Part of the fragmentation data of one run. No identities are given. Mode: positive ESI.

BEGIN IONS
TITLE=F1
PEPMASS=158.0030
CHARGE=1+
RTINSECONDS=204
148.018 2
125.002 100
106.992 44
97.008 44
78.997 8
END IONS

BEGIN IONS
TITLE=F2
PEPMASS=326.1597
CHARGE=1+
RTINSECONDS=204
326.160 93
308.149 8
280.154 100
262.144 7
234.149 10
216.139 8
212.092 6
186.076 7
166.086 6
140.071 12
126.055 6
95.086 14
94.065 12
88.039 25
END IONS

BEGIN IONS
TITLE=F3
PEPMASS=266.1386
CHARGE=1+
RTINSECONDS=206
266.139 100
248.128 43
248.090 8
238.107 8
230.118 18
220.133 14
202.123 12
196.962 7
193.122 8
152.071 8
139.074 12
95.086 9
86.097 7
80.050 8
END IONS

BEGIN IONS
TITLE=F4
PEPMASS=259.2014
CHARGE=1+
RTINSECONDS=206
259.203 100
242.175 93
242.140 10
241.065 6
227.176 7
213.070 29
210.112 5
192.102 11
146.118 47
129.091 18
115.076 5
114.091 71
100.076 21
96.081 6
END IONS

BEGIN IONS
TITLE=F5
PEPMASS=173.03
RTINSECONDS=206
173.030 3
150.014 100
132.004 20
122.019 64
99.003 11
97.008 3
END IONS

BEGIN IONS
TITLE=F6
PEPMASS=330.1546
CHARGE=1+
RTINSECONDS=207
330.158 8
164.056 100
149.096 3
146.045 28
139.112 3
121.101 42
118.050 11
111.081 8
100.039 45
95.049 2
93.070 56
91.054 4
82.029 4
75.044 11
END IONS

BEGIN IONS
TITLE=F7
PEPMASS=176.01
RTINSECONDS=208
176.014 16
166.029 3
158.003 24
148.019 5
130.008 2
125.003 100
106.992 38
97.008 26
78.997 4
END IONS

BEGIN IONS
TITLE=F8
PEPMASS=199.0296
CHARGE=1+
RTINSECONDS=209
176.014 29
158.003 46
148.019 3
125.003 100
106.992 40
97.065 3
97.008 19
78.997 4
END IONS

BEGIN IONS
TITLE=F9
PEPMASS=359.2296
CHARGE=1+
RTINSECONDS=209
260.161 14
243.134 27
242.150 49
228.135 100
211.108 42
200.139 7
197.129 18
194.081 22
152.071 6
143.118 6
132.102 14
117.102 79
86.097 31
84.045 8
END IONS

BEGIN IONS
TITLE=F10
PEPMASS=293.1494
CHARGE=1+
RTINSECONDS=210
293.150 100
276.123 7
275.138 33
275.102 7
261.123 9
257.128 4
248.128 12
247.144 14
233.131 4
230.117 4
229.124 4
187.111 4
175.099 6
124.076 4
END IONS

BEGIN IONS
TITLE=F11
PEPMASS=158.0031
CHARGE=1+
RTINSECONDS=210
158.003 2
148.018 3
125.002 100
106.992 45
97.008 46
78.997 9
END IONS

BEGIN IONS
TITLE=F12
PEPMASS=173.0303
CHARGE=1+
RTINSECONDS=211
173.030 3
150.014 100
132.004 19
122.019 64
99.003 10
97.008 3
END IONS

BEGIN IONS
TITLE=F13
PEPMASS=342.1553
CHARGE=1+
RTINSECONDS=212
342.160 21
324.145 76
324.108 15
292.118 14
278.139 18
246.112 15
219.101 16
201.091 30
200.107 21
173.096 100
159.081 17
145.101 18
93.070 14
86.097 26
END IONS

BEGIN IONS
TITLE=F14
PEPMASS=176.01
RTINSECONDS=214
176.013 16
166.029 3
158.003 23
148.019 5
130.008 2
125.003 100
106.992 38
97.008 26
78.997 4
END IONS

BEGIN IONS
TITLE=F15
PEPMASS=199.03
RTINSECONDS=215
176.014 30
158.003 44
148.019 3
125.003 100
106.992 40
97.008 18
78.997 3
END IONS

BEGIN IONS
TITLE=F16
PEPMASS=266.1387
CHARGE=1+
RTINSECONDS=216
266.139 100
248.128 39
230.118 17
220.134 26
203.107 9
202.123 40
174.128 13
167.094 14
152.071 21
126.055 8
108.081 12
106.065 11
95.086 15
80.050 19
END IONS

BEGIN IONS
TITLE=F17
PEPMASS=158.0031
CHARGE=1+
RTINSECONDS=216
158.003 2
148.018 3
125.002 100
106.992 45
97.008 46
78.997 9
END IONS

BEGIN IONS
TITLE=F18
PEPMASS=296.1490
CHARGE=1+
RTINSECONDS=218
296.149 26
278.140 3
278.103 2
224.092 100
206.081 6
178.086 61
164.071 8
132.081 5
121.065 3
103.039 3
94.065 14
END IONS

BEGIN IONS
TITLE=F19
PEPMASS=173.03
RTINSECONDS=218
173.030 2
150.014 100
132.004 20
122.019 64
99.003 11
97.008 3
END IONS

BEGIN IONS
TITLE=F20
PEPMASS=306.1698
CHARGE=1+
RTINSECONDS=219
306.169 100
288.160 18
288.126 2
274.144 24
273.135 2
260.165 5
256.133 13
228.138 9
214.087 3
205.086 4
191.070 2
177.091 2
173.060 2
96.081 14
END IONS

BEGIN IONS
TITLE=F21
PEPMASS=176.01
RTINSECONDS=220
176.014 16
166.029 3
158.003 23
148.019 6
130.008 2
125.003 100
106.992 38
97.008 26
78.997 4
END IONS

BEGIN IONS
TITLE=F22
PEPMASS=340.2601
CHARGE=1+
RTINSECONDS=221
340.260 85
322.249 100
228.160 2
227.176 22
226.192 6
209.165 53
114.091 22
113.107 11
96.081 22
END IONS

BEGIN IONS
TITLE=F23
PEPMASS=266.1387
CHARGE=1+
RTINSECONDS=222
266.139 100
248.128 23
220.134 34
202.123 28
191.107 22
177.091 10
174.128 12
152.071 18
145.101 13
126.055 28
119.086 17
95.086 29
94.065 10
80.050 49
END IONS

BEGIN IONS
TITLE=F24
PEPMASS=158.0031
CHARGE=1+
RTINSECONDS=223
148.018 3
125.002 100
106.992 44
97.008 44
78.997 8
END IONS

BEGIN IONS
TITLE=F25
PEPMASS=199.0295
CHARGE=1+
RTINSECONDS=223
176.014 30
158.003 45
148.019 3
125.003 100
106.992 41
97.008 18
78.997 3
END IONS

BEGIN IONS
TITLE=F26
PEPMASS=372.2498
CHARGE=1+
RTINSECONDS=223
354.239 26
337.129 9
319.118 5
311.170 7
291.124 5
228.160 25
227.176 88
133.086 5
131.118 7
117.055 32
114.091 100
99.044 38
89.060 11
86.097 10
END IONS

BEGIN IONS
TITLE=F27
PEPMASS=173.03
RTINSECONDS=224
173.030 3
150.014 100
132.004 19
122.019 63
99.003 11
97.008 3
END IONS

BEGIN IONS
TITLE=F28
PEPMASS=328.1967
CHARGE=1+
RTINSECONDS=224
328.193 3
311.170 15
177.112 6
161.081 7
133.086 14
117.055 100
103.039 2
89.060 26
87.044 3
END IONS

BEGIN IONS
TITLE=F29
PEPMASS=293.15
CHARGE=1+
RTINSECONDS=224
293.149 100
276.123 24
275.138 22
275.100 7
261.124 21
258.113 8
248.128 45
247.147 11
230.118 7
229.121 6
204.139 16
202.123 14
187.112 7
124.076 11
END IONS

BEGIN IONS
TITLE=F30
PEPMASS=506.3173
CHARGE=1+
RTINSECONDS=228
489.291 17
447.347 3
239.150 4
215.127 3
195.122 3
189.112 7
177.113 13
145.086 17
133.086 100
120.081 3
101.060 12
89.060 78
87.044 12
86.097 5
END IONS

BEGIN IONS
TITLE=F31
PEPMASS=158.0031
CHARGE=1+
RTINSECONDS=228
148.018 3
125.002 100
106.992 44
97.008 45
78.997 9
END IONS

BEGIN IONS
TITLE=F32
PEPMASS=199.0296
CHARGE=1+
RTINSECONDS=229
176.014 30
158.003 46
148.019 3
125.003 100
106.992 40
97.008 18
78.997 4
END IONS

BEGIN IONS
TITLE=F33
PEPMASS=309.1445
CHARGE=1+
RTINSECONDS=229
309.143 100
292.118 74
291.132 39
277.154 15
277.118 14
274.107 16
264.122 13
263.141 13
246.113 77
245.120 13
218.118 53
201.091 13
175.111 11
147.117 19
END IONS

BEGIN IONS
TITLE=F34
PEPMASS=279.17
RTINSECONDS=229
279.171 36
262.106 5
261.159 5
261.122 9
247.108 5
234.113 4
233.166 4
173.096 5
132.102 4
120.081 100
107.086 4
93.070 5
86.097 12
84.081 9
END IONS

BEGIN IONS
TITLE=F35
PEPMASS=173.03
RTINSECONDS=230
173.030 3
150.014 100
132.004 19
122.019 63
99.003 11
97.008 3
END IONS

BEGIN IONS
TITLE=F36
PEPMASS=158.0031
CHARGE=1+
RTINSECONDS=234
148.018 3
125.002 100
106.992 46
97.008 48
78.997 9
END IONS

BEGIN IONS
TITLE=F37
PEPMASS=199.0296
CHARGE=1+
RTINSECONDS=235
176.014 30
158.003 46
148.019 3
125.003 100
106.992 41
97.008 19
78.997 4
END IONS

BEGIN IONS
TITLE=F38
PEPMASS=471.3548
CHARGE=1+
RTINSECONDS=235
471.355 100
453.344 8
358.271 13
341.244 6
340.261 4
322.249 4
245.186 9
228.160 16
227.176 9
210.149 4
209.165 10
114.092 21
100.112 5
96.081 5
END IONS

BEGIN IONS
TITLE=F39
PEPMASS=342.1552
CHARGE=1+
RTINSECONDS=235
342.158 22
282.134 93
210.113 18
184.061 16
160.076 23
158.081 22
125.060 15
118.065 17
116.071 17
111.044 15
98.060 65
86.097 17
83.049 14
80.050 100
END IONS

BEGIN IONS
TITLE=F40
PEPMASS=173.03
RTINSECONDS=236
173.030 3
150.014 100
132.004 19
122.019 64
99.003 11
97.008 3
END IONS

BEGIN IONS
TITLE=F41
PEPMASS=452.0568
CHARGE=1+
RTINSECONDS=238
452.061 5
325.152 12
280.154 100
266.139 7
252.123 6
238.108 5
234.150 2
227.176 2
225.100 2
206.118 5
166.087 3
140.071 3
114.091 7
94.065 3
END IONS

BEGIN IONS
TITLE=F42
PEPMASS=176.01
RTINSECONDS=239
176.014 15
166.029 3
158.003 23
148.019 6
130.008 2
125.003 100
106.992 37
97.008 26
78.997 4
END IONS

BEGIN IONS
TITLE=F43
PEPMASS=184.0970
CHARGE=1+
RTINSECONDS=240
184.097 59
166.123 2
166.086 26
138.091 24
124.076 100
122.097 3
110.060 7
96.081 3
END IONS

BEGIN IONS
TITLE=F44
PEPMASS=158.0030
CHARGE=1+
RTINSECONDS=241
158.003 2
148.018 3
125.002 100
106.992 45
97.008 46
78.997 9
END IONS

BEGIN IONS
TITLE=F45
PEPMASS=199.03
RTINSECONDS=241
176.014 31
158.003 47
148.019 3
125.003 100
106.992 41
97.008 18
78.997 3
END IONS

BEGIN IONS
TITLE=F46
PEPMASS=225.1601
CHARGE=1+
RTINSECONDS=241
225.161 29
214.972 6
208.133 100
196.962 5
191.107 8
190.123 6
180.138 3
149.060 7
124.076 5
123.081 3
114.091 20
112.076 4
96.081 59
95.049 39
END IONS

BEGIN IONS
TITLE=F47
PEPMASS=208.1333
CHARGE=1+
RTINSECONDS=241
208.133 61
190.122 8
190.086 11
184.969 100
176.119 8
174.985 30
166.971 10
162.091 8
149.060 6
143.997 9
114.091 6
96.081 33
95.049 22
84.960 22
END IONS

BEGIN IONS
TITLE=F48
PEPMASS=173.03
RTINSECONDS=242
173.030 3
150.014 100
132.004 20
122.019 64
99.003 11
97.008 3
END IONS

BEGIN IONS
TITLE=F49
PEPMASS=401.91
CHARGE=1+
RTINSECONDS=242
401.914 100
367.140 4
349.128 4
342.866 15
321.131 3
303.123 2
215.961 93
151.063 2
135.044 2
86.097 5
END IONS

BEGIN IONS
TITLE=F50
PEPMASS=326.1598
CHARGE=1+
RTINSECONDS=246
326.160 77
280.154 100
262.144 15
234.149 11
207.138 15
203.107 13
202.123 15
175.112 17
166.086 14
161.096 14
140.071 14
133.101 13
95.086 16
80.050 22
END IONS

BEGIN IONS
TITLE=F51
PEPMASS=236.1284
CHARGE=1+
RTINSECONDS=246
236.128 18
218.116 2
218.082 11
212.979 5
204.102 100
194.966 73
192.003 3
190.086 6
176.107 6
166.971 4
161.084 6
END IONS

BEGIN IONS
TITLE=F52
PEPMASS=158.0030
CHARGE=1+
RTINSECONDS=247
148.018 3
125.002 100
106.992 44
97.008 45
78.997 9
END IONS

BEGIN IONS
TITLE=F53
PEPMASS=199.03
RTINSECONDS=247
176.014 30
158.003 45
148.019 3
125.003 100
106.992 40
97.008 19
78.997 3
END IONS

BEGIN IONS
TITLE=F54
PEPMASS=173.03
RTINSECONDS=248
173.030 3
150.014 100
132.004 20
122.019 64
99.003 11
97.008 3
END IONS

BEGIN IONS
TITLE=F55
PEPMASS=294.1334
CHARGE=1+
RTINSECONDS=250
294.133 100
276.160 21
276.124 17
248.128 14
230.154 10
212.092 10
207.102 45
189.091 11
161.097 9
147.081 12
128.082 10
109.065 39
88.039 77
84.081 10
END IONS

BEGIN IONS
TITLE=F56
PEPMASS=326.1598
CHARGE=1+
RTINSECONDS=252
326.160 100
308.150 25
308.114 23
280.154 81
280.120 14
262.144 13
248.128 14
203.107 17
202.122 14
175.112 19
161.096 15
131.118 13
103.039 23
95.086 21
END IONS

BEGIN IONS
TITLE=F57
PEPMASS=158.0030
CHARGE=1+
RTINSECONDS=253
148.018 3
125.002 100
106.992 44
97.008 46
78.997 9
END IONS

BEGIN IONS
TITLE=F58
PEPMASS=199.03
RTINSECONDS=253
176.013 30
158.003 46
148.019 3
125.003 100
106.992 41
97.008 18
78.997 3
END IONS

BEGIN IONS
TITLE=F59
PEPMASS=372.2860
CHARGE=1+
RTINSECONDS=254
372.288 100
355.261 16
355.136 5
337.166 5
337.129 9
319.118 6
259.202 27
242.175 42
227.176 9
146.118 12
114.091 39
100.076 10
96.081 6
89.060 9
END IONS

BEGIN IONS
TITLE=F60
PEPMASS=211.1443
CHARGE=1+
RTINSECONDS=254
211.145 100
193.086 10
183.150 8
166.123 6
165.091 14
151.076 15
147.080 7
137.096 6
123.081 10
119.086 6
109.065 7
105.070 7
98.060 14
86.097 39
END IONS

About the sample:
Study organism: Pseudonitzschia
MS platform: Q-Exactive
Study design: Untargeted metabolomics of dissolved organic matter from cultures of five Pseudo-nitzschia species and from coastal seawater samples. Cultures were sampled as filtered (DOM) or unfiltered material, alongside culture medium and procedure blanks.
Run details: extract: unfiltered; setting: coastal seawater site; material: coastal seawater dissolved organic matter
Data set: Pseudonitzschia Metabolomes
Accession: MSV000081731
